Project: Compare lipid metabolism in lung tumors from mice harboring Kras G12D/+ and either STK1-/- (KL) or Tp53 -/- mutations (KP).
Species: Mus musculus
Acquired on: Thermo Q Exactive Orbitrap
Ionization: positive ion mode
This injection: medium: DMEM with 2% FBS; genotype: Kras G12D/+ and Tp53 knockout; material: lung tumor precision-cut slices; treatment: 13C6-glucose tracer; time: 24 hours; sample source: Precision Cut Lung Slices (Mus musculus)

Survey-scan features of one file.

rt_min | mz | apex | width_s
12.44 | 609.519 | 1.2e6 | 4
12.44 | 1444.110 | 1.2e6 | 3
12.44 | 799.643 | 8.3e5 | 4
12.44 | 1490.180 | 6.9e5 | 2
12.45 | 627.534 | 5.8e6 | 7
12.45 | 1478.153 | 2.9e6 | 12
12.45 | 818.569 | 1.4e6 | 5
12.45 | 606.509 | 1.1e6 | 8
12.45 | 627.513 | 1.0e6 | 6
12.45 | 603.534 | 3.6e6 | 8
12.45 | 1579.217 | 3.4e6 | 5
12.45 | 791.539 | 1.7e6 | 6
12.45 | 1489.099 | 1.1e6 | 4
12.45 | 806.605 | 1.1e6 | 12
12.45 | 798.640 | 7.8e5 | 4
12.45 | 1468.072 | 7.2e5 | 4
12.45 | 766.682 | 6.5e5 | 8
12.46 | 1512.097 | 6.7e6 | 5
12.46 | 1462.120 | 6.0e6 | 5
12.46 | 1533.153 | 2.2e6 | 6
12.46 | 1560.171 | 2.1e6 | 7
12.46 | 726.600 | 1.7e6 | 6
12.46 | 1467.152 | 1.7e6 | 7
12.46 | 756.590 | 1.7e6 | 8
12.46 | 903.036 | 1.1e6 | 7
12.46 | 1394.096 | 8.5e5 | 4
12.46 | 1489.177 | 8.0e5 | 5
12.46 | 1443.097 | 7.9e5 | 8
12.47 | 1337.866 | 3.9e6 | 9
12.47 | 1489.138 | 3.1e6 | 10
12.47 | 729.562 | 2.8e6 | 6
12.47 | 757.593 | 1.4e6 | 2
12.47 | 1444.073 | 1.3e6 | 5
12.47 | 732.623 | 7.9e5 | 8
12.48 | 1452.136 | 4.4e6 | 9
12.48 | 1530.141 | 2.3e6 | 3
12.48 | 889.641 | 1.3e6 | 5
12.48 | 887.635 | 8.9e5 | 9
12.49 | 1510.193 | 4.5e6 | 6
12.49 | 582.509 | 2.9e6 | 7
12.49 | 1465.134 | 2.7e6 | 6
12.49 | 1480.164 | 1.9e6 | 21
12.49 | 731.691 | 1.6e6 | 13
12.49 | 771.636 | 1.2e6 | 8
12.49 | 1420.073 | 9.3e5 | 3
12.49 | 870.658 | 9.1e5 | 7
12.49 | 1491.107 | 8.7e5 | 3
12.49 | 535.508 | 8.0e5 | 6
12.49 | 606.544 | 6.8e5 | 5
12.49 | 840.647 | 6.3e5 | 4
12.50 | 728.560 | 5.6e6 | 7
12.50 | 585.519 | 2.9e6 | 6
12.50 | 550.482 | 1.9e6 | 6
12.50 | 1563.203 | 6.7e5 | 4
12.51 | 778.575 | 3.0e6 | 12
12.51 | 656.524 | 2.5e6 | 5
12.51 | 659.534 | 2.4e6 | 6
12.51 | 547.472 | 2.3e6 | 6
12.51 | 714.543 | 1.9e6 | 6
12.51 | 512.197 | 1.1e6 | 9
12.51 | 868.651 | 7.2e5 | 6
12.51 | 1533.195 | 3.3e6 | 13
12.51 | 1556.199 | 2.6e6 | 7
12.51 | 1457.162 | 1.8e6 | 4
12.51 | 1554.187 | 1.5e6 | 6
12.51 | 1396.108 | 8.7e5 | 5
12.51 | 876.774 | 7.5e5 | 4
12.51 | 616.566 | 7.3e5 | 5
12.51 | 1565.222 | 6.6e5 | 4
12.52 | 829.678 | 6.3e6 | 6
12.52 | 742.573 | 6.1e6 | 7
12.52 | 797.579 | 5.4e6 | 6
12.52 | 1454.147 | 3.6e6 | 9
12.52 | 782.606 | 3.4e6 | 6
12.52 | 764.676 | 3.3e6 | 10
12.52 | 1481.167 | 2.6e6 | 16
12.52 | 1497.197 | 1.5e6 | 6
12.52 | 1494.183 | 1.2e6 | 4
12.52 | 956.806 | 1.2e6 | 12
12.52 | 884.769 | 1.1e6 | 24
12.52 | 772.640 | 8.3e5 | 6
12.53 | 740.557 | 5.8e6 | 10
12.53 | 537.535 | 3.4e6 | 6
12.53 | 758.605 | 2.2e6 | 5
12.53 | 1499.213 | 2.0e6 | 5
12.53 | 1490.141 | 1.9e6 | 10
12.53 | 549.487 | 6.2e5 | 11
12.54 | 678.544 | 5.1e6 | 5
12.54 | 764.559 | 2.9e6 | 6
12.54 | 1541.163 | 6.9e5 | 5
12.55 | 730.540 | 4.1e6 | 4
12.55 | 875.770 | 2.4e6 | 10
12.55 | 859.797 | 1.6e6 | 13
12.55 | 1462.159 | 1.5e6 | 7
12.55 | 1513.140 | 1.3e6 | 6
12.55 | 657.528 | 1.2e6 | 6
12.55 | 1493.161 | 6.6e5 | 4
12.56 | 684.202 | 3.9e6 | 4
12.56 | 854.780 | 1.5e6 | 15
12.56 | 788.543 | 1.4e6 | 18
12.56 | 861.805 | 1.1e6 | 12
12.56 | 740.590 | 7.9e5 | 7
12.57 | 1464.173 | 3.6e6 | 7
12.57 | 1422.125 | 3.6e6 | 5
12.57 | 1470.087 | 3.1e6 | 5
12.57 | 685.203 | 3.0e6 | 5
12.57 | 1420.110 | 2.0e6 | 5
12.57 | 694.598 | 2.0e6 | 7
12.57 | 970.718 | 1.9e6 | 5
12.57 | 1446.086 | 1.8e6 | 7
12.57 | 1482.170 | 1.8e6 | 11
12.57 | 813.769 | 1.6e6 | 12
12.57 | 1436.103 | 1.5e6 | 5
12.57 | 1496.101 | 1.4e6 | 7
12.57 | 856.788 | 1.2e6 | 14
12.57 | 1439.119 | 1.2e6 | 4
12.57 | 828.641 | 8.3e5 | 4
12.57 | 832.696 | 7.2e5 | 4
12.58 | 863.684 | 2.2e6 | 6
12.58 | 1446.129 | 2.1e6 | 4
12.58 | 1426.063 | 1.6e6 | 4
12.58 | 1491.147 | 1.4e6 | 9
12.58 | 1512.135 | 1.2e6 | 8
12.58 | 1378.062 | 9.9e5 | 3
12.58 | 1514.191 | 9.6e5 | 9
12.58 | 1468.194 | 9.1e5 | 6
12.58 | 1580.198 | 8.8e5 | 3
12.58 | 803.577 | 7.6e5 | 8
12.58 | 857.791 | 1.9e6 | 14
12.58 | 951.821 | 1.7e6 | 24
12.58 | 886.631 | 1.4e6 | 6
12.58 | 598.540 | 1.1e6 | 9
12.58 | 1488.176 | 9.2e5 | 4
12.58 | 818.589 | 8.4e5 | 15
12.58 | 978.848 | 6.3e5 | 7
12.59 | 1454.095 | 6.0e6 | 4
12.59 | 561.524 | 4.7e6 | 6
12.59 | 797.652 | 4.6e6 | 7
12.59 | 901.805 | 4.0e6 | 19
12.59 | 635.534 | 3.2e6 | 12
12.59 | 853.777 | 1.7e6 | 16
12.59 | 927.792 | 1.1e6 | 19
12.59 | 1472.142 | 7.7e5 | 8
12.59 | 1520.104 | 7.6e5 | 6
12.59 | 863.789 | 7.3e5 | 3
12.59 | 935.821 | 6.4e5 | 6
12.60 | 632.524 | 3.7e6 | 7
12.60 | 1448.140 | 3.3e6 | 5
12.60 | 575.540 | 3.1e6 | 5
12.60 | 1466.183 | 2.9e6 | 7
12.60 | 1582.209 | 1.1e6 | 4
12.60 | 860.802 | 1.1e6 | 20
12.60 | 883.794 | 9.8e5 | 15
12.60 | 772.696 | 8.7e5 | 18
12.60 | 695.601 | 8.7e5 | 7
12.60 | 676.587 | 8.2e5 | 3
12.61 | 540.503 | 4.5e6 | 5
12.61 | 660.540 | 4.5e6 | 6
12.61 | 1490.187 | 2.1e6 | 5
12.61 | 554.550 | 1.3e6 | 5
12.62 | 855.784 | 1.9e6 | 14
12.62 | 808.620 | 1.1e6 | 4
12.63 | 900.801 | 5.6e6 | 23
12.63 | 611.534 | 5.4e6 | 6
12.63 | 756.634 | 3.7e6 | 8
12.63 | 1407.094 | 2.5e6 | 6
12.63 | 573.487 | 2.3e6 | 7
12.63 | 1498.158 | 1.8e6 | 10
12.63 | 1472.100 | 1.7e6 | 9
12.63 | 808.738 | 1.5e6 | 23
12.63 | 811.748 | 1.4e6 | 15
12.63 | 840.574 | 1.3e6 | 22
12.63 | 1175.814 | 1.0e6 | 5
12.63 | 929.738 | 7.9e5 | 7
12.63 | 934.819 | 7.2e5 | 18
12.64 | 862.631 | 6.6e6 | 14
12.64 | 608.524 | 5.0e6 | 7
12.64 | 1492.202 | 3.7e6 | 5
12.64 | 949.795 | 3.1e6 | 19
12.64 | 576.497 | 2.8e6 | 6
12.64 | 1478.093 | 1.8e6 | 6
12.64 | 774.582 | 1.5e6 | 5
12.64 | 744.664 | 1.5e6 | 18
12.64 | 607.391 | 1.5e6 | 4
12.64 | 846.637 | 1.5e6 | 6
12.64 | 594.508 | 8.1e5 | 7
12.64 | 827.779 | 7.9e5 | 9
12.64 | 933.812 | 6.8e5 | 12
12.64 | 722.502 | 6.8e5 | 4
12.65 | 865.641 | 4.1e6 | 10
12.65 | 685.435 | 1.7e6 | 5
12.65 | 1540.204 | 1.1e6 | 9
12.65 | 1542.217 | 9.9e5 | 5
12.65 | 689.513 | 9.9e5 | 4
12.65 | 895.838 | 7.6e5 | 18
12.65 | 1364.988 | 6.4e5 | 3
12.65 | 1342.927 | 3.8e6 | 4
12.65 | 848.615 | 2.3e6 | 6
12.65 | 563.539 | 1.8e6 | 6
12.65 | 819.639 | 9.4e5 | 11
